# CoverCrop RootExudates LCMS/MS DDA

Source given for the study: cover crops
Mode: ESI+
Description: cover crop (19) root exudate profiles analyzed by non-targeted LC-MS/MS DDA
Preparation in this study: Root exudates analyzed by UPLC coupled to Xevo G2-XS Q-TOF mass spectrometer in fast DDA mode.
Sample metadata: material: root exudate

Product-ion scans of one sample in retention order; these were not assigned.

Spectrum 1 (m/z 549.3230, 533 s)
m/z = 513.1879 531.3536 297.2166 495.3166 168.1543 281.1050 266.1056 514.3231 183.1010 359.3545 351.6847 355.1183 457.2842 89.0585 500.9609 507.2943 508.1901 142.9567 124.9974 270.0942 471.0121 353.1538 413.2307 465.2271 465.2704 468.0767 527.8282 116.1073 273.2338 385.1623 447.1660 530.3209 532.2949 383.1844 429.1587 432.1053
abundance = 100 78 77 75 73 71 67 65 63 61 57 57 55 53 53 53 53 51 49 49 49 47 47 47 47 47 47 45 45 43 43 43 43 41 41 41

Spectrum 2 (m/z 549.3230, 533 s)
m/z = 549.3177 199.1076 305.1998 364.0628 130.1655 452.1863 377.1659 397.1318 501.2348 509.2799 153.0625 324.6711 433.1107 289.1534 369.2747 80.0519 532.3073 89.0596 210.0484 297.1013 254.1292 325.9461 445.2535 505.3177 141.1308 247.1109 265.1967 455.3135 474.2084 508.2719 509.2462 215.1244 234.1446 376.7767 405.1139 441.2602
abundance = 100 40 27 26 25 23 22 22 20 20 19 19 17 14 14 13 13 12 11 11 11 11 11 11 10 10 10 10 10 10 10 10 10 10 10 10

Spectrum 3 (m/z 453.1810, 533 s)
m/z = 379.1831 351.1790 379.1688 261.1602 241.0905 368.7188 408.2128 274.1583 345.2752 393.1854 371.0915 133.0850 171.0056 385.0494 207.0783 261.1507 269.1181 321.0543 379.3402 436.1622 169.0890 189.1583 261.1079 287.1476 335.1667 310.6780 159.0859 204.1498 241.0781 243.0836 330.1972 336.1925 379.2120 394.1927 395.0624 421.1899
abundance = 100 59 57 52 45 44 43 41 39 35 33 30 30 30 29 29 29 29 29 28 27 26 26 26 26 24 23 23 23 23 23 23 23 23 23 23

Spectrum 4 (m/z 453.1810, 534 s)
m/z = 199.1744 413.1746 379.1775 335.1910 412.2353 203.1158 379.1919 267.1148 322.1737 396.6601 349.1317 175.1552 213.1468 260.2110 282.1572 395.8404 269.1165 341.0977 175.1383 199.1494 202.1683 375.2493 435.2861 379.1581 413.2620 355.1322 396.2186 162.9478 185.1270 209.0264 309.3823 313.1084 406.3229 422.2203 154.0814 223.0946
abundance = 100 73 67 52 51 50 46 44 43 42 40 36 33 32 32 32 31 31 29 29 29 29 29 27 27 26 26 25 25 25 25 25 25 25 24 24

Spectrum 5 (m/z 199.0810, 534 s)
m/z = 129.0702 155.0886 129.0759 128.0595 128.0671 115.0572 143.0859 127.0556 157.0703 142.0735 171.1018 152.0670 153.0637 183.0808 141.0708 130.0706 77.0411 117.0669 143.0963 157.1024 157.0582 154.0746 130.0643 181.1050 116.0523 116.9261 141.0790 165.0791 98.9657 116.0689 185.1176 71.9339 102.0912 143.0743 185.0954 142.0862
abundance = 100 83 69 67 60 39 32 29 24 17 12 11 11 10 10 10 10 10 9 8 8 8 7 7 7 6 6 6 6 6 6 5 5 5 5 5

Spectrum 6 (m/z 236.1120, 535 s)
m/z = 221.1191 221.1271 208.1056 222.1185 207.1116 220.1089 206.0983 207.1014 83.0890 208.1251 204.1037 121.0410 101.0094 155.0078 109.9765 134.0367 222.1280 93.0690 222.1036 149.0186 147.1185 175.1238 107.0908 111.1189 221.0481 113.9396 133.9092 114.0661 137.0490 92.9715 117.0365 167.0846 195.0937 208.0317 77.0377 97.1044
abundance = 100 29 28 24 22 20 18 16 15 14 11 11 10 10 9 9 9 9 8 8 8 7 7 7 7 6 6 6 6 5 5 5 5 5 5 5

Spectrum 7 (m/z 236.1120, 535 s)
m/z = 221.1194 222.1194 220.1149 208.1075 194.0738 208.1161 123.0449 117.0617 101.0348 107.0494 94.9858 130.0702 137.0376 170.9630 113.9395 137.1170 166.9926 194.0958 207.1003 208.0888 98.9802 209.1217 120.0856 121.1011 93.0159 108.9578 121.0302 177.9225 207.1095 151.9630 91.0567 234.1268
abundance = 100 19 13 10 6 6 5 5 4 4 3 3 3 3 3 3 3 3 3 3 3 3 3 3 3 3 3 3 3 3 2 2

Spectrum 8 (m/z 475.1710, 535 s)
m/z = 355.1521 147.1107 187.1380 356.1527 377.1971 417.2205 319.1465 435.2116 435.2354 241.1172 283.1324 275.2039 317.2251 249.1699 394.2126 131.0508 100.1095 279.0338 305.0359 320.1579 399.0833 135.0769 250.1213 271.1629 277.9635 353.1672 394.0981 460.1210 249.0417 279.1433 435.2809 441.1484 320.2276 405.1566 434.3152 444.1862
abundance = 100 8 7 7 7 7 6 6 6 6 6 5 5 5 5 5 5 5 5 5 5 5 5 5 5 5 5 5 4 4 4 4 4 4 4 4

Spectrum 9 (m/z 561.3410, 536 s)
m/z = 319.1293 525.3352 232.0816 538.2878 219.1038 410.2177 405.2672 485.3443 521.2119 366.1558 541.3703 214.1851 333.0844 209.1124 251.1443 413.2290 173.1195 480.7581 520.2816 544.1505 123.0770 527.2892 550.9838 137.0182 344.1021 362.1686 300.1613 362.1907 384.1750 419.1484 136.0779 177.1102 268.1945 269.1435 82.9470 262.2126
abundance = 100 78 70 62 52 47 39 38 34 32 32 31 30 29 29 29 28 28 28 28 26 26 26 25 24 24 23 23 23 23 22 22 22 22 21 21

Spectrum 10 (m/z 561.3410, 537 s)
m/z = 521.2224 217.2024 216.9826 534.3768 261.1541 437.2222 515.2477 290.0529 301.9002 461.2507 521.3156 319.2473 486.0626 520.3239 524.3646 211.0649 245.1150 315.2256 406.1872 245.1559 326.0975 353.1562 515.1849 216.0982 207.0630 225.1054 346.1218 483.0193 271.0887 279.0947 325.1605 425.2083 501.2274 239.1046 418.6629 479.9905
abundance = 100 82 79 58 51 45 42 41 40 40 38 37 37 37 35 32 32 32 32 31 31 31 29 28 27 27 27 27 26 26 26 26 26 24 24 24

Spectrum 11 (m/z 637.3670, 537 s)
m/z = 64.9782 98.9167 515.3329 345.2231 608.9568 401.2491 609.3250 628.7828 426.2653 607.6602 173.1575 207.0680 573.7798 317.0677 267.1665 348.1672 257.0853 349.1920 629.8130 555.9449 122.0619 311.2152 333.1256 383.2459 89.0543 251.1501 292.1898 410.1411 421.0740 426.1983 213.0887 345.1960 365.1875 633.0856 248.0461 393.2043
abundance = 100 93 93 78 76 74 74 74 70 65 63 63 61 59 57 57 54 52 52 50 48 48 48 46 43 43 43 43 43 43 41 41 41 41 39 39

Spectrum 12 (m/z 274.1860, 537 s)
m/z = 199.1599 215.1875 177.1011 145.0683 171.1057 102.0915 138.0922 185.1092 238.1770 248.0330 218.1575 159.1148 135.0774 149.0931 199.1517 232.2076 192.9201 105.0339 121.0651 143.0792 175.1110 193.1145 185.1201 256.1696 257.2146 258.1328 133.0518 186.1398 214.1651 238.1596 107.0727 119.0870 130.0731 184.1123 219.1048 133.0455
abundance = 100 67 63 55 42 41 31 29 28 26 25 24 23 23 23 23 22 21 21 21 21 21 20 20 20 20 19 19 19 19 18 18 18 18 18 17

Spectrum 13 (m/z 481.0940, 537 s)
m/z = 423.1575 424.1663 236.1208 303.1147 391.1461 387.1833 364.1398 385.1726 445.2516 398.7827 199.1646 359.1129 235.1329 133.0688 399.1632 281.1599 313.1152 289.1667 432.2356 331.1070 363.1436 382.1282 401.1561 418.3017 464.2823 313.1013 133.0917 213.0907 365.1653 441.2862 146.0455 171.1149 287.1615 317.0435 363.8155 364.1668
abundance = 100 38 14 13 13 12 12 12 12 11 11 11 11 10 9 9 8 8 8 7 7 7 7 7 7 6 6 6 6 6 6 6 6 6 6 6

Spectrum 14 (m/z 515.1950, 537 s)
m/z = 387.1779 351.1303 292.2122 107.9697 323.1758 434.1310 226.0872 245.0715 388.2009 209.1427 249.1073 512.5504 92.0643 100.1088 174.9918 464.3034 485.2567 434.1458 291.1645 298.3484 83.0865 117.0922 189.0950 301.1493 359.1840 479.3076 133.0802 349.0615 137.0538 163.1148 428.3273 433.2740 182.1585 296.1797 302.9811 331.1776
abundance = 100 63 42 36 36 27 27 27 26 25 22 22 20 20 20 20 20 20 19 19 18 18 18 18 18 18 17 17 17 17 17 17 16 16 16 16

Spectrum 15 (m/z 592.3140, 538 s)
m/z = 451.2319 387.1817 515.2822 359.1846 469.9709 419.1903 455.2580 391.2074 515.2647 483.2755 455.2781 223.1402 388.1912 419.2075 387.1995 483.2593 315.2000 419.2196 367.2071 511.0471 423.2292 424.2288 341.1908 455.1547 293.1422 574.3704 115.0747 463.1456 523.2421 391.2281 420.2031 441.0169 227.0579 349.4162 381.1492 584.7721
abundance = 100 46 28 21 21 16 15 14 13 12 12 11 11 11 11 10 9 9 7 7 7 7 7 7 6 6 6 5 5 5 5 5 5 5 5 5

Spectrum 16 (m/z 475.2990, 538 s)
m/z = 355.1528 439.2248 352.1488 391.2054 327.2399 351.1406 394.1757 405.1846 274.1789 203.1754 352.1365 355.1706 215.0088 264.1378 311.1554 336.9314 408.9977 336.9854 356.1587 229.1498 415.2478 436.1692 232.2565 254.0910 121.0673 188.0709 166.1186 227.1648 262.1663 401.1922 208.0638 243.1387 309.1690 334.1548 338.7904 339.0964
abundance = 100 86 80 77 64 59 59 51 49 41 41 41 40 39 39 39 39 37 37 36 36 36 34 34 33 33 31 30 30 30 29 29 29 29 29 29

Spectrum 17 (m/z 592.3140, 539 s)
m/z = 451.2401 419.2160 451.2237 423.2428 387.1804 483.2538 391.2069 452.2345 420.2127 419.1912 359.1853 315.0956 455.2638 483.2402 573.3287 207.1425 287.0782 373.1525 313.1945 365.2093 256.2269 469.4423 235.1312 452.2527 304.1278 123.0384 265.1130 271.1646 299.1573 303.1991 392.2130 454.1676 241.1125 287.1498 516.3526 543.2738
abundance = 100 85 83 49 45 38 34 25 22 13 13 12 12 12 11 10 10 10 9 9 8 8 7 7 7 7 7 7 6 6 6 6 6 6 6 6

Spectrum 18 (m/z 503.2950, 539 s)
m/z = 405.2037 201.1745 417.2237 144.0671 323.1646 107.0850 376.8600 416.1378 362.1334 411.6599 485.2548 388.2071 334.0647 249.1677 96.0890 227.1272 276.2516 216.0518 349.2017 239.1086 287.1346 441.3112 276.9388 319.1562 325.2656 335.1670 375.2382 427.1702 445.2931 446.2417 463.2094 129.0980 214.0994 221.1741 277.1336 454.7366
abundance = 100 55 53 49 43 40 38 34 30 30 30 29 27 26 25 25 25 24 24 23 23 23 21 21 21 21 21 21 21 21 21 20 20 20 20 20

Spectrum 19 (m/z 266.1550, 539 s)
m/z = 98.9852 266.1559 206.1653 122.1120 238.1686 235.8005 236.1382 109.0698 191.1046 247.0863 223.0934 224.1140 123.0804 80.0659 225.1155 251.1333 108.0556 119.0902 196.0908 107.0876 220.1849 109.1032 168.0593 158.9789 79.0591 133.0971 169.1020 94.0419 136.0350 194.0929 198.1290 199.0949 95.0860 123.0175 145.0190 167.0004
abundance = 100 44 32 27 23 17 16 15 15 15 13 13 12 12 12 11 11 10 10 10 9 9 9 8 7 7 7 7 7 7 7 7 7 7 7 7

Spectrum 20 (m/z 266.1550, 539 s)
m/z = 98.9849 266.1544 80.9767 183.1146 183.1268 251.1612 151.1167 252.1658 133.1074 167.0900 99.0459 158.1072 67.0594 127.0816 185.1394 168.0852 235.1444 62.9720 83.9550 109.1059 206.1719 206.1937 237.1044 238.1596 146.1091 223.1425 238.1475 134.9376 160.1238 168.0009 167.0370 163.1125 195.0846 124.0766 225.1028 165.8791
abundance = 100 60 23 17 17 16 16 13 12 12 12 11 10 10 10 9 9 9 9 9 9 9 9 9 9 9 9 8 8 8 8 8 8 7 7 7

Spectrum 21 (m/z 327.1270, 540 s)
m/z = 283.2668 310.2439 283.2585 207.0789 255.2389 147.1199 213.1321 310.1909 267.0329 158.1055 128.0643 204.8993 286.1992 207.1293 250.1663 286.1157 309.2407 286.2260 227.1057 292.2079 181.0181 97.0647 226.1682 227.1334 202.1115 118.0492 227.1477 230.0985 270.0953 282.1825 141.0686 204.8505 226.1007 255.1607 108.9959 159.1122
abundance = 100 96 59 43 42 40 39 39 38 37 35 35 35 32 32 31 30 27 25 25 23 22 22 22 21 20 20 19 19 19 18 18 18 18 17 17

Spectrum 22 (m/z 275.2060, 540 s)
m/z = 261.0800 121.1085 190.0772 180.1496 109.1020 231.2127 235.1292 125.0961 153.0210 232.0942 163.1136 131.0783 97.0173 107.0866 135.1187 205.0783 93.0701 149.0327 199.1201 234.1530 145.1094 261.1589 246.1646 261.1393 162.0862 109.1091 171.1090 206.1543 233.1095 233.1210 128.0656 260.7904 69.0686 137.0678 143.0800 154.1347
abundance = 100 72 51 46 45 41 40 39 38 37 35 32 32 32 30 28 27 27 27 27 27 26 26 26 25 23 22 22 22 22 20 19 18 18 18 18

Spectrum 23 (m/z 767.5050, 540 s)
m/z = 767.5109 625.6987 715.8687 429.0702 574.6287 534.2206 755.7181 326.2210 747.4668 751.4003 690.2619 758.8821 447.2243 721.4631 337.1374 123.0364 515.9216 587.7296 230.1441 625.9568 666.9752 343.2109 382.2891 618.3593 622.3015 295.0294 686.0082 735.3796 398.1777 714.3194
abundance = 100 7 5 5 5 5 5 4 4 4 4 4 4 3 3 3 3 3 3 3 3 3 3 3 3 3 3 3 2 2

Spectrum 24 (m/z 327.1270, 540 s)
m/z = 283.2620 81.0736 160.8972 227.1040 239.1733 236.1749 310.2156 309.2180 282.1810 282.2274 283.2753 287.2169 201.0802 226.8936 286.2192 157.0529 187.1046 190.1438 212.1712 251.0662 292.1898 224.0658 286.1202 191.0625 216.0336 218.0733 238.1481 282.1012 287.2019 208.1236 229.1616 269.1888 292.1365 309.2294 143.0825 152.0639
abundance = 100 89 88 76 58 51 49 46 45 41 41 41 39 36 32 31 31 30 30 29 29 28 28 26 26 26 26 26 26 25 25 25 25 25 24 24

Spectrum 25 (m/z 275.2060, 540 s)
m/z = 107.0860 204.0823 133.1000 260.1458 145.1048 81.0710 175.0771 261.1527 188.1534 105.0663 205.0922 97.1101 207.1252 242.0538 153.0231 157.0871 213.0623 105.0360 167.9977 259.1427 261.0617 86.0602 259.1308 119.0867 161.1290 238.1659 106.9888 109.0578 109.0963 121.1026 148.0589 117.0695 132.0880 172.1262 176.1490 247.0864
abundance = 100 90 87 85 78 72 69 54 50 49 42 38 36 33 32 32 32 31 31 31 31 29 29 28 28 28 27 27 27 27 27 26 26 26 26 26

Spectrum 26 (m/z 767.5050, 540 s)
m/z = 767.5088 591.6745 225.8932 676.3453 473.0207 645.9373 692.1627 592.7667 616.9509 637.3325 684.3188 182.0839 335.7705 504.8705 620.1141 655.3185 269.1234 425.0711 447.2055 551.8150 600.3375 759.6966 555.2277 271.1736 653.3513 696.8739
abundance = 100 4 4 3 3 3 3 3 3 3 2 2 2 2 2 2 2 2 2 2 2 2 2 2 2 2

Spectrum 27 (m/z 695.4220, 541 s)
m/z = 531.1924 454.0988 374.1919 245.1433 412.2742 493.2818 315.2060 372.1409 188.1070 558.2524 246.1384 486.9590 567.2937 659.3557 661.3898 655.2293 231.0865 397.1976 409.1532 477.0549 516.7587 207.0589 259.1697 355.2216 395.0479 407.1915 532.5746 655.0391 655.0879 667.3077 482.0544 482.3688 612.9854 658.3782 333.2672 425.2524
abundance = 100 99 92 67 65 56 53 53 47 44 39 39 36 36 33 32 31 29 29 29 28 27 27 27 27 27 27 27 27 27 25 25 25 25 24 24

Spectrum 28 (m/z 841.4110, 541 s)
m/z = 841.4189 598.8265 151.0899 693.3068 556.9801 577.0625 612.6552 671.9972 656.4077 759.9462 738.2997 780.2851 357.1455 367.9902 539.9861 598.6609 437.2253 741.9464 530.3140 620.2618 646.2901 723.2720 753.3513 770.1837 796.2310 801.4148 294.1058 587.1353 721.2829 433.2443 636.6339 681.4056 711.6570 799.3036 805.7841 812.3678
abundance = 100 6 5 3 3 2 2 2 2 2 2 2 2 2 2 2 2 2 2 2 2 2 2 2 2 2 1 1 1 1 1 1 1 1 1 1

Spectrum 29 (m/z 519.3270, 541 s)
m/z = 388.2238 479.2410 313.1641 362.2310 227.1683 363.1024 295.1304 233.1536 408.3875 138.0064 386.3001 430.9875 138.9498 224.0987 349.1776 296.7881 304.1658 367.1593 327.1533 437.1922 312.7503 438.1458 502.2885 124.0736 192.1211 465.2922 475.1502 489.1759 501.3982 138.0132 293.1732 365.1795 366.9528 369.1745 436.7334 480.1024
abundance = 100 38 35 32 30 28 26 26 25 23 22 22 21 21 21 20 20 20 19 19 18 18 18 17 17 17 17 17 17 16 16 16 16 16 16 16

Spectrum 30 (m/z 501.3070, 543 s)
m/z = 206.0464 296.3031 296.2877 363.3425 297.2991 379.1091 363.3277 233.0895 297.3076 297.2860 337.2309 364.3334 307.2024 379.1232 354.1555 207.0587 349.0844 483.2779 401.2054 408.7856 368.1454 272.1984 419.0901 311.3141 81.0679 342.3465 461.1587 407.1778 419.1045 379.1615 85.0377 332.1961 341.3562 429.1452 461.2597 288.2025
abundance = 100 62 38 25 21 18 16 11 8 7 6 6 6 5 5 5 5 5 5 5 4 4 4 4 3 3 3 3 3 3 3 3 3 3 3 3
